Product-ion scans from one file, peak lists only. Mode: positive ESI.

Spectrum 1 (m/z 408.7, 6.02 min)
220.0	17
221.0	57
222.1	20
248.1	17
249.1	44
250.1	91
266.0	100
267.1	3
294.1	15
296.1	27
334.3	4
338.2	13
362.2	68
365.2	5
389.6	7
390.2	24
391.1	20
399.5	4

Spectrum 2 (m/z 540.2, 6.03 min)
197.0	24
282.0	8
359.0	10
365.1	12
409.0	9
411.1	12
479.0	19
480.9	20
492.9	20
494.2	15
495.1	17
496.1	12
505.9	13
521.0	79
521.9	100
523.1	37
529.7	18
530.7	12

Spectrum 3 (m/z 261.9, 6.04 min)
81.0	14
86.0	23
106.9	6
128.9	30
130.0	18
132.0	13
147.9	93
194.0	7
215.0	6
215.9	8
218.0	5
224.9	20
226.0	6
233.0	6
242.9	100
244.0	71
244.9	25
252.3	8

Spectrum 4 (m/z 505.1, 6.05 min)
248.1	10
266.1	24
365.0	17
373.2	9
376.2	11
387.2	10
389.1	11
391.1	11
444.1	11
458.0	14
460.0	15
461.3	12
474.3	10
486.1	100
487.1	53
488.0	17
494.7	14
495.4	12

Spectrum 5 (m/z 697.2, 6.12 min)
311.1	16
515.9	12
527.1	100
528.1	22
559.9	16
560.8	18
628.9	19
636.1	13
649.6	32
650.2	19
650.9	30
651.6	18
660.5	12
673.2	13
677.7	71
678.5	38
679.3	53
680.3	19

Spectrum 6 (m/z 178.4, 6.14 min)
63.0	12
81.0	8
95.0	29
97.1	7
107.0	34
121.0	100
122.0	13
124.9	11
132.0	7
132.9	17
133.9	6
135.0	31
136.0	7
148.9	34
149.9	75
159.0	18
159.9	22
160.9	39

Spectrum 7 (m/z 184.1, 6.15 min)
104.9	8
123.0	3
137.0	4
137.9	3
141.8	100
142.9	8
154.9	18
159.7	8
165.0	28
165.9	21
167.0	7

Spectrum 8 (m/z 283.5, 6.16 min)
102.1	8
116.0	5
134.0	22
134.9	6
151.0	7
170.0	8
177.0	6
198.0	5
211.0	20
212.0	13
238.9	6
247.1	41
248.2	18
254.9	5
265.0	100
266.0	29
266.9	30
268.1	7

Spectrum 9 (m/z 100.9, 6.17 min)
55.0	14
56.0	25
57.0	3
58.0	6
59.0	13
71.9	10
73.0	4
82.1	19
82.9	100

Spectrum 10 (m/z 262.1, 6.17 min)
107.0	13
129.1	10
130.1	6
133.0	6
134.9	33
147.9	28
149.0	9
150.0	35
191.1	13
194.0	15
215.8	10
216.9	14
217.9	7
232.9	7
234.0	10
243.0	100
244.0	54
245.1	22

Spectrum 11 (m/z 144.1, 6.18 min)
60.1	4
70.9	4
90.9	5
97.0	35
97.9	7
101.9	29
107.0	12
115.0	4
117.0	7
119.8	15
124.9	100
126.0	24
126.9	11

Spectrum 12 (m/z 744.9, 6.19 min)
461.3	23
487.3	13
501.4	13
516.3	21
607.8	17
629.3	14
675.9	57
677.0	45
677.8	17
679.7	17
690.4	29
697.8	54
698.9	61
721.7	22
725.5	100
726.2	98
727.0	88
734.8	33

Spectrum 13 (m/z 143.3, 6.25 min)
60.0	8
90.8	5
97.0	29
101.9	27
106.9	11
114.9	4
119.9	12
123.9	4
124.9	100

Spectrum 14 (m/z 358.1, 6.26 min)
188.7	15
244.1	8
269.0	14
270.0	9
284.9	8
285.9	10
286.8	17
287.9	9
288.9	100
289.9	14
310.9	52
311.9	14
312.9	17
328.8	52
330.0	12
339.1	53
340.3	60
348.3	11

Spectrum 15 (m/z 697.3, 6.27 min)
311.1	8
360.2	100
527.0	7
560.6	23
627.7	7
628.7	22
629.7	8
649.6	8
650.8	17
651.6	10
668.6	7
675.4	10
677.4	8
678.0	10
678.6	11
679.3	26
680.3	10
697.6	6

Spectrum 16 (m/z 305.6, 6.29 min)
91.0	20
164.8	10
168.9	12
204.9	7
212.1	100
213.2	13
236.7	52
249.1	8
258.9	10
260.0	12
261.0	17
261.9	16
276.0	8
276.9	33
286.9	79
288.0	90
289.1	10
295.5	8

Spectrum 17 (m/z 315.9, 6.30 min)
147.2	39
160.1	25
232.2	15
245.0	34
246.8	25
248.9	20
255.0	92
269.0	30
270.9	34
272.1	25
273.1	24
286.8	24
289.0	18
297.0	100
298.0	54
298.9	29
300.2	88
306.1	20

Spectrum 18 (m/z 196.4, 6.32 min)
89.0	12
137.0	15
137.9	28
138.9	21
141.1	16
150.9	30
153.0	15
154.0	25
154.9	31
156.0	26
167.0	25
167.9	17
169.0	58
169.8	14
177.0	47
178.0	56
179.0	100
180.0	14

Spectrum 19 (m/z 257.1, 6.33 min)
88.0	100
101.9	83
103.0	13
116.0	48
117.1	13
130.0	25
144.0	18
158.0	18
172.1	12
186.1	20
201.1	13
213.0	26
214.2	17
215.0	17
221.0	16
238.1	34
239.0	62
240.0	47

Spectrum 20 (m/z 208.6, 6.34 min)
162.9	5
166.9	53
173.0	6
184.8	100
185.9	6
189.9	5
191.0	20

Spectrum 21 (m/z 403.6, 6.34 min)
267.0	24
283.2	59
335.0	35
336.0	10
340.2	36
341.3	13
356.9	52
358.1	21
359.1	18
361.1	11
366.4	9
374.6	60
375.2	14
376.1	11
384.2	61
385.1	100
386.2	46
392.7	13

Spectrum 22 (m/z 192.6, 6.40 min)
95.1	4
108.0	6
119.0	24
122.0	8
123.1	4
133.0	9
135.0	13
137.1	5
145.9	4
146.9	10
148.9	13
149.8	6
150.8	7
151.8	31
163.9	5
165.0	14
174.0	64
175.0	100

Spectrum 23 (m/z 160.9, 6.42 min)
81.1	8
90.9	46
91.9	33
93.0	12
105.0	79
106.9	20
107.9	4
109.0	26
115.0	5
116.0	4
116.9	14
117.9	5
119.0	100
130.9	5
132.0	9
133.0	78
142.0	23
142.9	60

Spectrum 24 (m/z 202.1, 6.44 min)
105.1	8
129.9	16
131.0	7
132.9	11
134.0	10
134.9	10
142.0	7
144.9	36
146.1	8
159.0	36
159.9	31
160.9	33
173.0	24
173.9	100
178.9	7
182.9	22
184.0	45
185.0	28

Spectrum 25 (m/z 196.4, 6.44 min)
137.0	9
137.9	12
139.0	13
151.0	8
154.0	21
154.8	21
155.8	7
165.0	7
166.0	6
167.0	23
167.9	12
169.0	20
177.0	32
178.0	100
178.9	46
180.0	8
186.1	7
186.9	12

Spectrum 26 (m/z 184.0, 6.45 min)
104.9	25
122.9	9
137.0	21
140.0	10
141.8	87
154.9	21
159.7	9
165.0	95
165.9	100
167.0	4

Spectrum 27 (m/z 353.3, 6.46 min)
174.0	19
216.8	36
223.0	11
239.0	10
241.1	10
262.9	13
271.9	25
282.1	9
293.0	11
308.1	17
309.2	13
334.1	60
335.1	100
336.1	64
337.1	10
343.1	14
343.8	14
344.7	18

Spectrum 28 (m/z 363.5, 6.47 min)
229.9	14
231.0	24
246.1	34
248.0	10
249.1	13
272.1	41
273.1	47
274.0	11
280.9	16
302.1	10
303.1	13
317.1	12
318.1	15
320.2	16
344.2	77
345.1	100
346.0	45
353.9	19

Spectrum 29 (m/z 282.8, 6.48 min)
135.9	14
150.0	12
151.0	29
153.9	7
168.9	13
182.1	7
183.0	11
192.0	100
192.6	11
222.9	6
236.0	10
247.1	12
253.9	6
264.0	56
265.0	73
265.9	10
272.8	53
273.6	12

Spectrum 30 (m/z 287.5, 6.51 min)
140.0	5
156.0	9
157.0	28
158.0	5
175.0	55
227.0	4
228.1	5
229.0	18
240.9	29
253.1	8
268.1	5
269.0	13
270.1	39
271.1	100
278.4	4

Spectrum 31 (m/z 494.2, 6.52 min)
263.0	8
264.0	9
266.0	8
332.1	9
348.1	9
364.1	10
365.0	13
366.0	9
377.2	10
379.0	16
380.1	14
450.1	13
458.1	9
475.1	63
476.1	100
477.1	34
484.1	33
484.9	27

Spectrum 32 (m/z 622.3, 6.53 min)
270.9	6
279.0	9
280.0	17
288.7	8
324.9	100
442.1	7
460.1	7
486.6	15
490.1	7
493.0	6
494.1	6
577.1	7
578.2	9
586.2	10
603.2	37
604.2	62
605.2	27
612.4	13

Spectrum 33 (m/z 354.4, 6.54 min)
118.1	12
156.0	15
173.9	43
222.9	21
224.9	23
254.1	13
263.9	38
264.6	12
272.0	15
284.8	12
309.0	17
310.0	16
335.1	50
336.1	100
337.1	54
338.0	13
344.5	35
345.4	48

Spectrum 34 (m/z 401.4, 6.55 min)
175.0	18
215.0	20
217.1	26
229.1	29
245.0	20
253.0	18
270.0	40
285.1	17
286.0	17
288.1	40
289.0	19
365.1	18
382.1	32
383.1	100
384.1	86
385.1	64
391.5	26
392.7	20

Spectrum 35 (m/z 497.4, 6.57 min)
184.0	18
268.0	15
269.0	15
316.9	16
326.0	9
365.0	65
366.1	10
368.1	12
383.1	20
385.3	12
437.0	12
453.1	9
478.1	100
479.1	83
480.1	36
481.1	14
487.5	25
488.4	14

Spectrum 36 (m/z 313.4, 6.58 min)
120.0	10
155.9	20
175.1	12
183.0	18
195.0	11
197.0	9
215.1	49
236.9	12
243.1	9
266.1	13
267.0	16
268.0	30
269.1	18
294.0	94
295.0	73
296.0	100
303.1	11
303.9	15

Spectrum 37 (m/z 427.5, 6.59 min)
211.1	17
217.0	42
229.0	17
247.0	20
282.2	100
283.2	19
298.0	36
314.1	21
338.2	16
366.9	27
382.1	13
383.1	13
408.1	44
409.0	97
410.1	76
411.1	13
417.0	15
418.2	20

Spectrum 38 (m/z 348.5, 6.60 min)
129.0	38
129.9	17
135.9	40
147.0	49
184.9	15
201.0	17
216.0	12
219.1	14
228.1	10
229.0	10
230.0	12
231.0	12
258.9	11
303.1	17
329.0	85
330.0	100
331.0	29
339.0	14

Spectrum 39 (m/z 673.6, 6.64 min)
330.0	15
444.1	23
509.1	15
510.0	24
511.0	14
526.1	22
527.1	20
541.1	14
542.2	17
543.2	16
555.2	17
557.2	19
558.2	16
628.2	16
654.1	88
655.2	100
656.2	73
657.2	20

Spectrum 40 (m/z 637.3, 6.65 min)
270.9	7
288.9	8
324.8	100
325.9	5
486.3	8
486.9	11
618.1	20
619.1	10
620.1	5

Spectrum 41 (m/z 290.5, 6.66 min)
156.0	3
157.0	12
158.0	11
161.1	7
175.0	29
176.0	22
199.9	11
219.1	4
229.0	5
230.0	12
245.0	4
254.0	8
271.1	28
272.1	100
273.0	16
280.8	5

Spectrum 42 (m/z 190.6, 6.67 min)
72.1	8
73.0	8
74.0	9
86.0	7
87.0	12
118.9	4
120.0	8
130.0	7
131.1	4
144.0	71
144.9	12
147.0	13
147.9	6
149.0	7
161.9	7
171.9	58
172.9	100
173.9	7

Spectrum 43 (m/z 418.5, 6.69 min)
205.0	13
263.0	9
270.1	16
271.1	10
272.1	9
286.0	22
287.0	12
288.0	21
289.1	11
304.1	33
324.9	26
381.0	12
382.1	13
383.0	9
399.2	64
400.1	100
401.1	50
408.9	18

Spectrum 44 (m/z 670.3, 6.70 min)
324.9	70
327.9	11
347.1	26
441.1	12
486.2	15
507.1	14
509.1	66
523.1	12
539.1	13
555.2	11
556.3	14
625.3	17
626.2	11
627.3	11
651.3	73
652.2	100
653.3	61
654.1	24

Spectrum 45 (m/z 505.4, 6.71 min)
263.1	27
276.0	9
310.2	26
373.0	21
374.0	10
376.1	15
387.1	33
388.2	11
389.1	17
391.1	12
460.2	10
468.0	10
469.1	13
486.1	100
487.1	75
488.1	26
495.6	19
496.6	11

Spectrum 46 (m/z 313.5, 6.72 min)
141.9	11
156.1	21
166.1	10
175.0	12
183.1	25
215.0	59
237.1	13
243.1	10
266.1	20
267.1	19
268.0	26
269.1	22
271.0	15
294.1	91
295.0	100
296.0	75
303.2	11
303.8	21

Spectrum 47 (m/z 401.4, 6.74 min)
157.0	19
175.1	27
215.0	22
217.0	19
229.1	28
230.1	20
245.0	25
253.0	22
270.1	51
271.0	18
274.1	18
288.1	48
382.1	46
383.1	100
384.1	84
385.1	67
391.4	26
392.5	26

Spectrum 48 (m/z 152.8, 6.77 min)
105.9	26
110.0	4
110.9	12
111.9	8
120.9	13
123.0	4
128.9	4
129.8	4
134.0	40
134.9	100
136.0	8

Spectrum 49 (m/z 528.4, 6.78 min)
347.0	100
348.0	14
365.0	77
366.0	10
467.0	51
468.1	12
509.1	21
510.1	9
511.1	3

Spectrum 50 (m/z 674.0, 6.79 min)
444.2	19
502.1	15
509.1	18
510.1	24
525.2	18
526.3	30
527.1	23
541.2	14
543.1	19
545.2	17
557.2	20
558.2	16
629.2	15
630.2	15
654.2	77
655.2	100
656.3	90
657.2	36

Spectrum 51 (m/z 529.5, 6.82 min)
302.1	12
347.0	58
348.0	100
349.0	26
365.0	46
366.0	78
367.0	17
397.1	7
401.2	8
415.2	7
431.0	9
467.2	16
468.0	75
469.0	19
510.1	50
511.1	42
512.2	28
519.6	7

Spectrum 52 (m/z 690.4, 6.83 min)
347.0	28
348.0	4
365.0	28
366.0	5
509.0	100
510.0	18
511.0	3
526.5	4
527.1	100
528.1	20
529.0	6
629.1	90
630.1	20
631.2	6
671.1	21
672.1	12
673.2	6

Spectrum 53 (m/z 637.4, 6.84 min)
271.0	6
288.8	9
324.8	100
325.9	8
486.6	19
618.0	21
619.0	13
620.1	9

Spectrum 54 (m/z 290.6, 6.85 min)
157.0	11
158.0	7
159.0	7
160.9	49
175.0	52
175.9	10
177.1	10
199.9	56
214.9	22
219.1	12
229.9	10
231.0	9
254.0	6
271.1	9
272.0	100
273.0	70
280.6	8
281.1	24

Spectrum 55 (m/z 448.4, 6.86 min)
187.0	17
205.0	20
222.9	27
235.1	15
263.0	21
301.0	19
315.9	17
318.9	15
330.1	15
333.1	16
381.0	17
402.9	53
405.1	21
412.1	15
413.1	16
429.2	100
430.1	100
431.1	80

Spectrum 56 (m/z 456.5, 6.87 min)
158.0	4
245.0	5
380.2	22
397.7	4
398.2	100
437.1	3
438.1	16
439.1	6

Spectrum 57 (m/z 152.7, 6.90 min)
105.9	25
110.0	3
110.9	13
111.9	3
121.0	17
128.9	4
134.0	44
134.9	100
135.9	7

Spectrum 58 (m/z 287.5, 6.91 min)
118.0	3
140.0	4
156.0	8
157.0	23
158.0	5
175.0	49
227.0	5
228.0	5
229.0	14
240.9	26
242.0	3
253.0	9
268.0	6
269.0	12
270.1	32
271.1	100
278.4	3

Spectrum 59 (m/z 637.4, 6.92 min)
271.0	7
288.7	6
324.8	100
325.9	7
486.7	18
618.1	21
619.1	13
620.2	4

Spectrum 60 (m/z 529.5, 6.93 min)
302.0	12
347.0	58
348.0	100
349.0	24
365.0	45
366.0	75
367.1	20
397.1	8
414.1	7
415.2	7
467.1	13
468.1	83
469.1	23
510.1	49
511.1	40
512.1	28
513.2	11
519.2	8

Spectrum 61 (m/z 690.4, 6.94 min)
347.0	33
348.0	6
365.0	34
366.1	5
509.1	100
510.1	20
511.1	6
527.0	100
528.0	23
529.2	6
629.1	98
630.1	24
631.1	6
671.1	23
672.1	16
673.2	9

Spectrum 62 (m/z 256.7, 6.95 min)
140.0	5
142.0	3
156.9	3
158.1	4
166.1	5
194.1	3
196.0	12
197.0	37
210.0	6
211.1	12
212.0	6
214.0	12
227.9	3
238.0	33
239.0	100
240.0	10
247.1	5

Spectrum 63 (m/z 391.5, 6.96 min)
129.0	13
226.9	14
243.0	20
244.1	18
261.0	15
262.0	23
274.1	59
275.0	56
276.0	12
277.0	13
355.1	13
356.2	14
372.1	100
373.1	67
374.1	87
381.3	14
382.0	19
383.1	18

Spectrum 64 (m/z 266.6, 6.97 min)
121.0	4
122.0	6
122.9	4
129.1	4
134.0	3
144.0	8
144.9	4
166.0	10
167.0	11
206.0	5
207.0	5
220.1	6
221.0	10
223.0	4
248.0	100
248.9	39
256.5	4
257.1	8

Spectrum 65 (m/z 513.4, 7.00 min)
364.9	47
366.0	63
381.2	22
383.2	31
385.1	22
397.1	27
398.1	30
399.0	25
400.1	28
401.0	21
453.0	17
469.1	16
494.2	94
495.1	98
496.1	100
497.2	32
503.2	16
503.9	34

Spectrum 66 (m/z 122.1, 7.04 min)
73.1	10
74.0	33
75.0	81
76.0	8
79.1	7
80.0	8
81.0	10
93.0	52
94.0	39
95.0	14
96.1	7
102.0	15
102.9	100
104.0	47
104.9	49
106.0	3

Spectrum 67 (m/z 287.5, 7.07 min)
118.0	4
139.9	4
156.1	9
157.0	26
158.0	4
175.0	52
227.0	4
228.1	4
229.1	19
240.9	29
242.0	3
253.2	11
268.0	6
269.0	11
270.1	35
271.1	100

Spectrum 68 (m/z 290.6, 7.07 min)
157.0	14
157.9	12
159.0	6
161.1	4
175.0	40
176.0	22
192.1	4
199.9	17
229.0	5
230.1	15
231.1	7
245.1	7
246.0	5
254.1	12
271.0	19
272.0	100
273.0	30
280.9	8

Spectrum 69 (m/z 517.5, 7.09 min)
174.9	11
288.1	21
365.0	50
371.1	11
385.1	19
386.1	12
388.1	13
389.1	13
401.1	10
402.1	12
403.1	18
472.1	11
482.2	10
498.2	56
499.2	100
500.1	40
507.3	11
508.3	14

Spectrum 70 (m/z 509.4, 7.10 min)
165.9	100
167.0	17
328.9	3
343.0	5
347.0	42
348.0	5
378.0	3
395.1	4
473.0	3
490.2	18
491.1	18
492.1	10
493.1	3
499.1	3
500.0	6
500.9	3

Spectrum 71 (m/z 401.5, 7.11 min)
175.0	22
202.9	17
215.0	17
217.0	30
229.0	18
245.0	23
270.1	54
271.1	17
285.0	17
286.1	18
288.1	55
289.1	16
357.2	18
382.1	40
383.2	100
384.2	93
385.2	68
392.8	32

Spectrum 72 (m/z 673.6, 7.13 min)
444.1	21
510.1	28
525.0	14
526.1	18
527.2	18
541.2	17
542.2	17
543.1	16
544.1	15
557.2	15
558.1	17
559.2	19
629.2	18
630.2	16
654.3	87
655.3	100
656.2	74
657.2	22

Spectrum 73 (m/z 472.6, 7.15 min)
229.0	20
244.0	51
245.0	28
256.0	13
261.2	13
262.0	19
263.0	14
339.1	22
341.0	15
345.0	12
360.0	13
410.2	24
428.2	14
453.3	45
454.1	100
455.2	79
456.2	27
462.4	22

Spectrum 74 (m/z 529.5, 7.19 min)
302.1	12
347.0	57
348.0	100
349.0	23
365.0	44
366.0	76
367.0	20
399.0	6
414.1	6
467.1	11
468.1	61
469.1	18
484.1	6
510.1	43
511.1	31
512.1	23
513.1	7
519.3	6

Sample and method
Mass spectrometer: LTQ FT
Preparation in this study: Direct infusion of bacterial extracts or nanoDESI-MS/MS sampling from agar cultures on LTQ FT instrument.
Medium: ISP2 agar
Run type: medium control
Method: nanoDESI-MS/MS direct sampling
Study: Molecular networking as a dereplication strategy -Figure 4
